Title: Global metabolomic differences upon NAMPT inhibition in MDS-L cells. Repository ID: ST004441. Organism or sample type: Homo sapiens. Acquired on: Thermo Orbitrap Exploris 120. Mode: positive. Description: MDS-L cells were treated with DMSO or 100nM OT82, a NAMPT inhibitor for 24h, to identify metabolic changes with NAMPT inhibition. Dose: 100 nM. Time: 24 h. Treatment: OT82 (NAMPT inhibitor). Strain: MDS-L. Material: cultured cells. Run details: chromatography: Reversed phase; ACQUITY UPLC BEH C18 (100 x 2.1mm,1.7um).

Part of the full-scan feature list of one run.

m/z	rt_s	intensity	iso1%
86.506	59	3.7e4	-
160.972	59	3.7e4	-
155.003	59	3.3e4	-
148.977	59	3.1e5	-
303.884	59	2.8e5	-
170.982	59	2.7e5	-
100.014	59	2.6e5	9
238.928	59	2.6e5	-
275.889	59	2.0e5	-
173.980	59	1.8e5	15
467.801	59	1.8e5	25
292.376	59	8.2e4	-
317.900	59	8.2e4	-
273.892	59	7.8e4	-
128.951	59	7.7e4	-
508.828	59	6.6e4	-
169.977	59	6.0e4	-
299.889	59	5.9e4	-
293.855	59	5.6e4	-
238.431	59	5.6e4	-
270.887	59	5.3e4	-
177.477	59	5.0e4	-
256.938	59	5.0e4	-
176.952	59	4.7e4	-
69.994	59	4.6e4	-
301.887	59	4.5e4	-
483.797	59	4.3e4	-
259.402	59	4.0e4	-
228.943	59	3.8e4	-
284.834	59	3.5e4	-
465.806	59	3.5e4	-
205.003	59	3.5e4	-
523.767	59	3.3e4	-
258.403	59	3.3e4	-
153.959	59	3.2e4	-
154.475	59	3.1e4	-
210.933	60	1.5e5	-
108.518	60	1.5e5	-
148.958	60	4.7e4	-
150.458	60	4.4e4	-
179.991	60	3.4e4	-
112.520	60	7.4e4	-
77.001	60	3.6e4	-
168.013	60	8.2e4	-
109.515	60	7.2e4	-
129.055	60	6.0e4	-
140.071	60	3.2e4	-
68.993	60	2.4e5	-
170.488	61	3.7e4	-
255.411	61	4.9e4	-
78.500	61	3.3e4	-
156.991	61	1.3e5	-
87.505	61	3.2e4	-
127.075	61	3.2e4	-
155.081	61	3.0e4	-
119.029	62	5.6e4	-
165.983	62	4.1e4	-
98.060	62	3.3e4	-
86.506	62	3.3e4	-
133.105	62	3.0e5	-
159.113	62	4.4e4	-
162.058	62	4.4e4	-
102.553	63	3.5e4	-
91.006	63	2.1e5	-
91.028	63	1.1e5	-
194.118	63	8.1e4	-
261.491	63	5.6e4	-
98.016	63	4.2e4	-
78.500	63	3.6e4	-
136.062	63	8.3e4	-
203.008	63	7.0e4	-
119.001	63	3.8e4	-
173.078	63	9.3e4	-
181.026	63	8.5e4	-
116.962	63	6.1e4	-
89.011	63	4.1e4	-
96.515	63	3.6e4	-
115.964	64	2.5e5	-
117.982	64	7.1e4	-
119.029	64	6.6e4	-
129.055	64	6.2e4	-
112.518	64	5.2e4	-
218.139	64	4.1e4	-
112.520	64	6.7e4	-
297.242	64	3.4e4	-
71.029	64	5.5e4	-
138.495	64	5.2e4	-
86.006	64	5.1e4	-
113.029	64	5.0e4	-
101.012	64	7.1e4	-
68.993	65	3.2e5	-
109.023	65	2.4e5	-
143.040	65	9.3e4	-
153.998	65	6.0e4	-
94.546	65	3.1e4	-
232.980	65	7.7e4	-
114.967	65	6.4e4	-
119.029	65	5.9e4	-
98.016	65	4.3e4	-
87.506	65	3.8e4	-
